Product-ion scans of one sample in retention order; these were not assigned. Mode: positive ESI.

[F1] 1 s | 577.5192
mz_array = [135.171, 149.177, 163.117, 221.210, 239.113, 247.284, 265.191, 313.223, 321.330, 503.541];
intensity_array = [8, 8, 9, 7, 25, 29, 100, 31, 18, 9];

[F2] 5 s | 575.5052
mz_array = [135.087, 219.256, 237.202, 239.182, 263.186, 265.311, 313.326, 319.204, 339.294, 501.538];
intensity_array = [33, 47, 53, 34, 99, 58, 100, 78, 90, 34];

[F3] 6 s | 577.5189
mz_array = [135.040, 149.082, 221.146, 239.153, 247.168, 265.188, 313.295, 321.371, 354.935, 503.564];
intensity_array = [9, 11, 9, 22, 21, 100, 30, 10, 7, 14];

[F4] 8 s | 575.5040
mz_array = [237.078, 245.215, 263.215, 265.278, 313.310, 319.306, 339.389, 528.737, 554.045, 557.493];
intensity_array = [53, 27, 38, 34, 87, 97, 100, 30, 21, 27];

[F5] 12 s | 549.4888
mz_array = [237.162, 239.153, 313.193, 493.774, 512.781, 530.807, 531.619, 532.221, 539.565, 540.107];
intensity_array = [73, 33, 83, 24, 38, 99, 100, 52, 33, 35];

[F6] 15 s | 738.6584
mz_array = [439.443, 465.334, 577.580, 611.004, 707.992, 715.399, 720.273, 721.342];
intensity_array = [17, 52, 21, 5, 8, 12, 11, 100];

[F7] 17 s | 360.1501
mz_array = [180.134, 208.114, 233.985, 272.047, 288.869, 315.922, 324.218, 324.872, 342.150, 342.926];
intensity_array = [18, 12, 11, 32, 12, 100, 16, 56, 59, 70];

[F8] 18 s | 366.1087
mz_array = [184.931, 185.906, 202.949, 203.975];
intensity_array = [85, 13, 100, 13];

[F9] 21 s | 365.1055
mz_array = [184.945, 202.947, 318.113, 319.158, 320.100, 321.146, 346.109, 347.227];
intensity_array = [84, 100, 10, 9, 52, 6, 21, 9];

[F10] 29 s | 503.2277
mz_array = [132.986, 177.066, 221.122, 280.975, 415.157, 431.033, 449.087, 459.250, 467.097, 485.104];
intensity_array = [21, 12, 16, 51, 21, 24, 37, 11, 57, 100];

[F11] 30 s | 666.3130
mz_array = [367.137, 393.314, 503.184, 587.545, 613.149, 645.736, 647.881, 648.472, 649.180, 649.785];
intensity_array = [25, 35, 27, 21, 38, 32, 93, 73, 100, 20];

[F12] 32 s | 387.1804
mz_array = [96.867, 104.981, 118.957, 126.883, 144.980, 262.923, 265.055, 280.978, 369.127];
intensity_array = [4, 100, 9, 18, 5, 14, 9, 32, 6];

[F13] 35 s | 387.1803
mz_array = [96.888, 104.962, 118.964, 126.902, 144.934, 262.947, 265.028, 280.972, 369.061];
intensity_array = [5, 100, 9, 17, 5, 15, 9, 29, 6];

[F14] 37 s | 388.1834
mz_array = [104.983, 105.946, 118.955, 127.010, 127.979, 262.947, 264.055, 281.017, 282.029, 370.120];
intensity_array = [100, 60, 10, 19, 10, 10, 18, 16, 33, 16];

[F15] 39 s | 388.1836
mz_array = [104.937, 105.957, 118.998, 126.946, 262.975, 263.953, 266.098, 281.036, 281.969, 370.148];
intensity_array = [100, 57, 9, 20, 8, 14, 9, 18, 29, 14];

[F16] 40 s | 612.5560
mz_array = [283.036, 313.234, 339.311, 355.083, 356.050, 356.952, 465.407, 577.546, 594.012, 595.225];
intensity_array = [10, 74, 65, 86, 42, 100, 9, 58, 9, 51];

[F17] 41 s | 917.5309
mz_array = [407.165, 599.468, 772.354, 773.388];
intensity_array = [5, 10, 33, 100];

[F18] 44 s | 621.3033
mz_array = [269.281, 287.199, 321.327, 335.092, 361.259, 529.468, 585.044, 586.378, 603.032, 612.158];
intensity_array = [13, 6, 4, 5, 37, 5, 9, 4, 100, 5];

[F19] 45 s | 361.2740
mz_array = [117.026, 119.117, 131.076, 157.082, 170.999, 203.062, 269.132, 287.101, 318.118, 343.185];
intensity_array = [16, 23, 19, 19, 23, 64, 100, 19, 20, 23];

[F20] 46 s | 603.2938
mz_array = [247.244, 265.222, 269.310, 287.194, 317.025, 321.283, 335.095, 361.283, 441.256, 585.272];
intensity_array = [7, 27, 76, 69, 23, 7, 11, 100, 14, 47];

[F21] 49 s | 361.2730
mz_array = [118.985, 130.991, 132.957, 157.077, 170.998, 185.133, 203.075, 269.189, 287.239, 318.148];
intensity_array = [17, 21, 18, 22, 23, 18, 67, 100, 20, 17];

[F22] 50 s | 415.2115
mz_array = [118.982, 126.914, 133.056, 294.984, 326.928, 397.253];
intensity_array = [100, 7, 7, 14, 14, 5];

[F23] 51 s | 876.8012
mz_array = [576.623, 577.394, 602.676, 603.419, 859.587];
intensity_array = [4, 100, 4, 57, 19];

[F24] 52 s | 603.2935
mz_array = [247.282, 265.271, 269.215, 287.155, 317.137, 335.071, 361.208, 441.295, 529.364, 585.117];
intensity_array = [10, 26, 58, 67, 17, 12, 100, 15, 9, 39];

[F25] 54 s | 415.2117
mz_array = [118.992, 126.868, 132.954, 277.042, 294.992, 326.881];
intensity_array = [100, 7, 8, 5, 13, 11];

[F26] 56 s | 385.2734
mz_array = [104.934, 116.983, 119.026, 130.990, 133.093, 143.096, 145.004, 157.082, 170.980, 214.925];
intensity_array = [36, 40, 37, 50, 43, 37, 40, 36, 39, 100];

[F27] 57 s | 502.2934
mz_array = [269.146, 287.184, 361.201, 441.223, 484.127];
intensity_array = [6, 6, 100, 11, 85];

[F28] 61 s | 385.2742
mz_array = [90.983, 105.033, 118.980, 129.062, 130.980, 133.064, 142.978, 145.014, 171.058, 214.912];
intensity_array = [69, 60, 60, 59, 100, 66, 72, 75, 70, 66];

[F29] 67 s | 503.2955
mz_array = [221.079, 270.212, 280.990, 288.171, 361.240, 362.180, 415.036, 442.116, 485.154];
intensity_array = [5, 4, 27, 5, 8, 64, 5, 9, 100];

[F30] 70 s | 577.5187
mz_array = [149.127, 151.110, 221.205, 239.148, 247.256, 265.194, 313.264, 321.303, 503.534, 560.244];
intensity_array = [10, 12, 14, 29, 27, 100, 26, 17, 15, 92];

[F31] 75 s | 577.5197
mz_array = [221.081, 239.086, 247.215, 265.172, 313.234, 321.290, 355.032, 503.516, 559.636, 560.216];
intensity_array = [15, 23, 28, 100, 35, 12, 9, 11, 22, 52];

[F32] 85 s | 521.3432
mz_array = [183.959, 184.989, 503.297];
intensity_array = [55, 14, 100];

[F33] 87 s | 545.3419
mz_array = [184.047, 185.147, 527.284];
intensity_array = [58, 14, 100];

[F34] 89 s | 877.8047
mz_array = [577.485, 578.564, 603.451, 604.586, 860.575];
intensity_array = [56, 100, 34, 60, 27];

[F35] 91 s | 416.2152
mz_array = [118.997, 119.957, 127.003, 133.013, 277.103, 278.057, 295.079, 296.143, 328.021, 398.159];
intensity_array = [100, 62, 7, 7, 7, 5, 10, 13, 14, 6];

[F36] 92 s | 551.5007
mz_array = [139.100, 151.145, 165.189, 239.104, 268.143, 417.103, 463.100, 522.381, 533.443, 539.490];
intensity_array = [12, 10, 23, 100, 8, 19, 13, 21, 9, 6];

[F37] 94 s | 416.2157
mz_array = [119.001, 120.012, 126.893, 132.928, 278.040, 295.073, 296.012, 328.032, 398.177];
intensity_array = [100, 64, 8, 6, 5, 11, 12, 8, 5];

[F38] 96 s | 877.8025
mz_array = [577.402, 578.442, 603.432, 604.557, 859.929, 860.685];
intensity_array = [65, 100, 38, 67, 9, 20];

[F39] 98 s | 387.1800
mz_array = [96.919, 104.958, 118.948, 126.894, 144.919, 262.936, 265.084, 280.972, 369.170];
intensity_array = [5, 100, 9, 19, 5, 16, 9, 31, 5];

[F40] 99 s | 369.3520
mz_array = [135.090, 147.071, 161.046, 189.149, 203.205, 233.225, 243.252, 259.170, 287.226, 327.171];
intensity_array = [55, 82, 100, 50, 49, 51, 72, 48, 45, 54];

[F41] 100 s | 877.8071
mz_array = [577.389, 578.482, 603.484, 604.560, 860.612];
intensity_array = [52, 100, 37, 86, 36];

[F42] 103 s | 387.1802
mz_array = [104.964, 118.944, 126.898, 144.919, 232.970, 262.959, 265.085, 280.963];
intensity_array = [100, 8, 18, 4, 4, 16, 9, 30];

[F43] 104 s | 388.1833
mz_array = [104.986, 106.053, 126.899, 128.039, 264.102, 266.113, 281.067, 281.959, 370.116, 371.233];
intensity_array = [100, 54, 14, 10, 20, 10, 11, 28, 11, 9];

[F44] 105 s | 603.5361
mz_array = [151.117, 165.183, 177.027, 247.245, 263.261, 265.287, 277.135, 339.232, 491.201, 568.510];
intensity_array = [19, 11, 21, 35, 8, 100, 11, 32, 16, 12];

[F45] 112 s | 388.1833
mz_array = [104.957, 105.954, 119.052, 127.003, 264.094, 266.194, 281.054, 282.062, 370.187, 371.204];
intensity_array = [100, 55, 10, 22, 11, 9, 23, 29, 12, 17];

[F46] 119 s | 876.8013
mz_array = [577.417, 603.427, 859.544];
intensity_array = [100, 51, 18];

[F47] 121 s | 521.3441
mz_array = [183.988, 185.016, 503.272];
intensity_array = [58, 14, 100];

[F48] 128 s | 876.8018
mz_array = [577.430, 603.469, 859.663];
intensity_array = [100, 56, 19];

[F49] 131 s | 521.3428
mz_array = [183.980, 184.992, 503.273];
intensity_array = [56, 15, 100];

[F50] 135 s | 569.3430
mz_array = [183.989, 184.980, 551.289];
intensity_array = [52, 13, 100];

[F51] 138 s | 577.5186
mz_array = [149.034, 163.189, 221.168, 239.059, 247.245, 265.142, 313.215, 321.260, 559.704, 560.238];
intensity_array = [8, 5, 5, 14, 11, 44, 10, 6, 23, 100];

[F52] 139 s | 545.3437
mz_array = [184.003, 185.052, 526.820, 527.331];
intensity_array = [55, 12, 5, 100];

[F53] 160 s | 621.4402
mz_array = [603.115, 603.644, 604.226];
intensity_array = [25, 10, 100];

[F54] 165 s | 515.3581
mz_array = [132.996, 165.114, 176.999, 209.057, 233.186, 277.243, 303.223, 315.151, 321.057, 403.140];
intensity_array = [13, 9, 10, 10, 10, 33, 7, 9, 29, 100];

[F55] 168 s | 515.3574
mz_array = [132.971, 176.998, 209.007, 233.187, 277.158, 279.075, 315.081, 321.074, 403.091, 471.262];
intensity_array = [10, 10, 8, 8, 27, 6, 7, 33, 100, 6];

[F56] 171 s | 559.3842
mz_array = [132.971, 177.103, 221.156, 235.084, 255.123, 277.094, 321.175, 447.120, 471.183, 515.287];
intensity_array = [18, 17, 10, 20, 10, 93, 24, 100, 14, 23];

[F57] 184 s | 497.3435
mz_array = [183.988, 184.996, 479.270];
intensity_array = [25, 11, 100];

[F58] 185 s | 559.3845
mz_array = [133.054, 177.053, 233.176, 234.960, 277.131, 321.028, 359.239, 447.131, 471.113, 515.276];
intensity_array = [14, 12, 11, 15, 100, 24, 13, 84, 18, 15];

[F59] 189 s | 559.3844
mz_array = [133.061, 176.987, 235.012, 255.163, 277.121, 321.151, 359.136, 447.158, 471.308, 515.196];
intensity_array = [15, 18, 22, 13, 100, 24, 13, 97, 16, 17];

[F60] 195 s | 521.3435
mz_array = [183.992, 184.996, 503.279];
intensity_array = [54, 15, 100];

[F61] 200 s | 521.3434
mz_array = [184.007, 184.970, 503.282];
intensity_array = [53, 13, 100];

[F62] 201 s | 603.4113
mz_array = [176.959, 233.197, 265.186, 277.114, 299.166, 321.168, 491.100, 515.256, 543.299, 559.240];
intensity_array = [24, 19, 53, 100, 23, 74, 85, 36, 20, 42];

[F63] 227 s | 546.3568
mz_array = [183.972, 485.286, 528.335, 529.232];
intensity_array = [63, 5, 100, 23];

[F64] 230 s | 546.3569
mz_array = [183.955, 485.169, 528.330, 529.242];
intensity_array = [52, 4, 100, 26];

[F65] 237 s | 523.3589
mz_array = [183.963, 185.019, 505.311];
intensity_array = [52, 14, 100];

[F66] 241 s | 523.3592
mz_array = [183.985, 185.015, 505.325];
intensity_array = [52, 14, 100];

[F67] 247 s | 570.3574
mz_array = [183.931, 227.202, 339.266, 371.176, 552.350, 553.265];
intensity_array = [39, 5, 5, 4, 100, 47];

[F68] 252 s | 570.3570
mz_array = [183.971, 227.111, 339.234, 371.150, 509.132, 552.316, 553.253];
intensity_array = [38, 6, 6, 8, 5, 100, 73];

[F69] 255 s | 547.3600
mz_array = [183.964, 185.081, 529.332, 530.174];
intensity_array = [33, 8, 100, 15];

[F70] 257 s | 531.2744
mz_array = [133.032, 235.086, 237.223, 243.136, 307.026, 397.152, 411.086, 485.291, 486.251, 513.194];
intensity_array = [44, 100, 18, 44, 72, 20, 83, 15, 20, 20];

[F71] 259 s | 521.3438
mz_array = [183.977, 184.981, 503.281];
intensity_array = [40, 10, 100];

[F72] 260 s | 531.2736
mz_array = [132.974, 235.114, 237.139, 242.995, 261.113, 307.124, 397.189, 411.099, 485.328, 513.279];
intensity_array = [41, 100, 13, 25, 14, 55, 26, 68, 11, 10];

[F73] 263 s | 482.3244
mz_array = [341.295, 421.197, 464.162, 465.201];
intensity_array = [63, 5, 100, 59];

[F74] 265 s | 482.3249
mz_array = [341.249, 464.193, 465.170];
intensity_array = [68, 100, 56];

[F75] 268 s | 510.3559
mz_array = [183.971, 465.194, 491.744, 492.360];
intensity_array = [28, 11, 4, 100];

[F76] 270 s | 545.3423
mz_array = [183.987, 185.075, 485.374, 486.312, 527.315];
intensity_array = [33, 7, 4, 26, 100];

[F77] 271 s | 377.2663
mz_array = [88.909, 133.088, 177.084, 195.047, 227.130, 345.225, 359.234];
intensity_array = [8, 14, 12, 100, 6, 5, 18];

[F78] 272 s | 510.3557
mz_array = [183.970, 465.223, 491.801, 492.318, 493.335];
intensity_array = [33, 17, 5, 100, 4];

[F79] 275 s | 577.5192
mz_array = [239.044, 247.200, 265.184, 313.288, 321.323, 503.554, 519.185, 531.224, 532.098, 560.169];
intensity_array = [19, 15, 61, 14, 7, 10, 19, 11, 100, 20];

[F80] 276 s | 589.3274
mz_array = [315.190, 471.839, 521.121, 533.364, 542.735, 545.802, 553.219, 571.440, 572.354, 579.737];
intensity_array = [16, 14, 28, 30, 15, 13, 17, 100, 20, 20];

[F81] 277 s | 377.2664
mz_array = [89.003, 133.038, 177.087, 194.993, 240.828, 317.191, 319.309, 333.143, 359.166, 360.131];
intensity_array = [8, 12, 22, 100, 6, 5, 5, 4, 36, 5];

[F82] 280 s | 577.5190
mz_array = [239.132, 247.205, 265.220, 313.315, 321.236, 412.276, 519.336, 531.127, 532.138, 560.243];
intensity_array = [19, 17, 47, 17, 9, 7, 10, 12, 100, 12];

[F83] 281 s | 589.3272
mz_array = [249.176, 521.009, 529.336, 531.004, 544.659, 570.436, 571.205, 571.762, 572.289, 580.816];
intensity_array = [14, 16, 18, 26, 19, 15, 100, 19, 14, 17];

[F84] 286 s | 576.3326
mz_array = [235.143, 263.233, 307.057, 319.320, 397.063, 411.085, 518.377, 531.105, 558.420, 559.299];
intensity_array = [7, 5, 7, 9, 7, 6, 26, 100, 5, 28];

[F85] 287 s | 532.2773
mz_array = [133.060, 235.156, 236.164, 307.018, 308.073, 319.248, 398.117, 411.133, 412.199, 515.144];
intensity_array = [29, 40, 53, 39, 34, 38, 27, 27, 64, 100];

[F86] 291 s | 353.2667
mz_array = [121.125, 177.080, 265.268, 279.250, 293.252, 307.108, 309.100, 312.104, 335.216, 336.289];
intensity_array = [12, 15, 12, 71, 24, 13, 35, 13, 100, 22];

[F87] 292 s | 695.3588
mz_array = [283.344, 309.231, 395.392, 421.253, 423.358, 575.403, 627.260, 632.963, 677.217, 677.826];
intensity_array = [100, 15, 20, 19, 16, 18, 16, 15, 39, 69];

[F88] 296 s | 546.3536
mz_array = [183.983, 487.231, 528.310, 529.204];
intensity_array = [10, 100, 19, 4];

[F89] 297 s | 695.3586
mz_array = [283.211, 309.257, 395.377, 397.351, 421.375, 423.365, 627.191, 637.208, 677.410, 678.163];
intensity_array = [100, 26, 20, 23, 17, 23, 28, 18, 100, 24];

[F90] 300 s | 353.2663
mz_array = [133.024, 239.248, 261.237, 279.202, 293.172, 295.097, 309.354, 312.140, 335.164, 336.340];
intensity_array = [17, 13, 30, 54, 16, 17, 22, 14, 100, 28];

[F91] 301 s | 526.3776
mz_array = [184.048, 184.989, 186.055, 465.211, 508.327, 509.266];
intensity_array = [16, 7, 5, 33, 100, 12];

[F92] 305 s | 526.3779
mz_array = [183.974, 185.017, 186.084, 465.235, 508.369, 509.358];
intensity_array = [18, 8, 5, 30, 100, 13];

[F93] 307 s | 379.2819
mz_array = [122.980, 165.107, 269.243, 319.098, 320.149, 323.137, 347.348, 361.159, 362.012, 364.185];
intensity_array = [11, 13, 10, 100, 41, 43, 11, 60, 16, 11];

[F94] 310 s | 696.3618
mz_array = [309.302, 397.275, 423.280, 577.414, 627.494, 628.442, 638.346, 678.130, 678.992, 679.548];
intensity_array = [58, 64, 68, 98, 15, 44, 24, 28, 100, 40];

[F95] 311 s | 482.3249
mz_array = [341.349, 464.122, 465.238];
intensity_array = [51, 100, 22];

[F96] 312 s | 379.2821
mz_array = [123.087, 208.937, 239.243, 269.281, 319.197, 320.221, 323.135, 332.986, 361.158, 362.303];
intensity_array = [22, 14, 12, 13, 100, 63, 28, 11, 87, 14];

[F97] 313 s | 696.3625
mz_array = [309.370, 397.328, 422.514, 423.380, 577.425, 628.125, 637.120, 678.380, 679.035, 679.542];
intensity_array = [100, 25, 26, 83, 75, 42, 22, 57, 74, 53];

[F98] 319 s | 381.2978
mz_array = [97.045, 125.050, 239.234, 265.222, 307.181, 321.155, 323.159, 362.653, 363.253, 364.267];
intensity_array = [10, 19, 8, 10, 6, 100, 11, 8, 72, 9];

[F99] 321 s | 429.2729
mz_array = [114.863, 131.876, 156.031, 172.957, 340.965, 371.156];
intensity_array = [11, 14, 14, 100, 80, 27];

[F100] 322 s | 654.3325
mz_array = [283.227, 323.289, 355.218, 381.240, 415.109, 465.398, 546.394, 547.418, 636.264, 637.224];
intensity_array = [24, 9, 13, 22, 6, 7, 17, 11, 30, 100];

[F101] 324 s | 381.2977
mz_array = [125.024, 173.140, 265.225, 289.351, 307.082, 313.215, 321.245, 339.275, 345.093, 363.187];
intensity_array = [13, 4, 16, 4, 5, 9, 100, 8, 6, 74];

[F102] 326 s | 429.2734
mz_array = [114.882, 131.977, 155.993, 172.959, 340.956, 371.257];
intensity_array = [11, 9, 11, 100, 78, 29];

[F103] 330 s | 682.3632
mz_array = [383.331, 409.356, 577.362, 581.413, 595.404, 623.449, 624.324, 637.243, 664.324, 665.343];
intensity_array = [7, 17, 6, 4, 11, 4, 4, 100, 8, 4];

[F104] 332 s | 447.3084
mz_array = [191.090, 264.275, 277.086, 365.063, 379.080, 387.253, 417.470, 429.244, 430.103, 431.062];
intensity_array = [7, 8, 5, 10, 8, 12, 5, 81, 12, 100];

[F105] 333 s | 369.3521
mz_array = [134.973, 146.978, 161.027, 189.180, 233.200, 243.103, 257.119, 259.253, 301.158, 327.009];
intensity_array = [44, 52, 52, 43, 50, 100, 46, 45, 85, 46];

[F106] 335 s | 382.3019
mz_array = [95.015, 217.153, 322.195, 323.296, 324.007, 325.179, 337.373, 340.972, 363.990, 365.359];
intensity_array = [20, 16, 100, 32, 14, 14, 15, 38, 37, 34];

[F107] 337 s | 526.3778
mz_array = [183.949, 185.063, 465.216, 508.349, 509.317];
intensity_array = [12, 7, 28, 100, 21];

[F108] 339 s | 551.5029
mz_array = [184.140, 221.132, 239.081, 295.145, 312.830, 425.370, 484.185, 504.869, 508.222, 533.262];
intensity_array = [26, 9, 32, 80, 5, 6, 6, 9, 9, 100];

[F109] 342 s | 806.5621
mz_array = [264.322, 311.265, 312.326, 327.132, 331.137, 464.405, 747.456, 761.183, 762.453, 788.349];
intensity_array = [8, 28, 8, 14, 10, 13, 12, 12, 9, 100];

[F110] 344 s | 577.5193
mz_array = [135.035, 149.090, 239.188, 247.184, 265.171, 297.263, 313.316, 321.238, 559.397, 560.370];
intensity_array = [11, 11, 32, 31, 100, 10, 43, 41, 14, 27];

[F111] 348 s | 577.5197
mz_array = [149.117, 221.203, 239.132, 247.272, 265.157, 313.263, 321.177, 503.499, 559.355, 560.237];
intensity_array = [12, 13, 30, 25, 100, 36, 28, 14, 14, 24];

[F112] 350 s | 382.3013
mz_array = [97.079, 125.001, 321.288, 322.158, 323.265, 326.255, 341.156, 350.181, 364.237, 365.074];
intensity_array = [9, 11, 20, 100, 19, 6, 15, 7, 28, 16];

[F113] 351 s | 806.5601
mz_array = [301.309, 550.327, 663.322, 665.460, 670.312, 699.322, 738.198, 762.239, 774.323, 788.561];
intensity_array = [6, 6, 7, 11, 9, 8, 27, 15, 6, 100];

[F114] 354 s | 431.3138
mz_array = [117.012, 157.933, 174.931, 311.246, 312.345, 341.055, 341.961, 342.925, 373.227, 413.194];
intensity_array = [12, 16, 100, 46, 26, 12, 12, 97, 42, 24];

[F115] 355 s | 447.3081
mz_array = [191.034, 201.078, 365.259, 379.098, 387.227, 389.173, 401.256, 411.245, 429.279, 430.948];
intensity_array = [15, 5, 11, 5, 9, 10, 9, 5, 93, 100];

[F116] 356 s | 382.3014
mz_array = [266.044, 296.734, 321.230, 322.156, 323.243, 326.187, 340.904, 354.223, 364.177, 364.900];
intensity_array = [7, 8, 23, 100, 38, 10, 8, 17, 49, 19];

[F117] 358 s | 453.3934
mz_array = [109.002, 123.107, 137.071, 179.177, 183.013, 197.018, 239.258, 327.276, 395.103, 435.231];
intensity_array = [73, 41, 12, 17, 81, 100, 12, 52, 46, 77];

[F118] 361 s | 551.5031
mz_array = [137.061, 150.921, 239.222, 295.232, 483.241, 493.079, 505.246, 507.497, 519.397, 533.340];
intensity_array = [13, 12, 50, 15, 18, 10, 13, 12, 13, 100];

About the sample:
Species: Mus musculus
Instrument: LTQ-FT Thermo Scientific
Treatment: fed normal chow diet
Method: phospholipid positive mode LC-MS, FT-ICR
Material: hepatocyte lipid droplets
Genotype: wild type
Dataset: MetaboLights MTBLS26 - GNPS Lipidomic analysis of lipid droplets from murine hepatocytes reveals distinct signatures for nutritional stress.
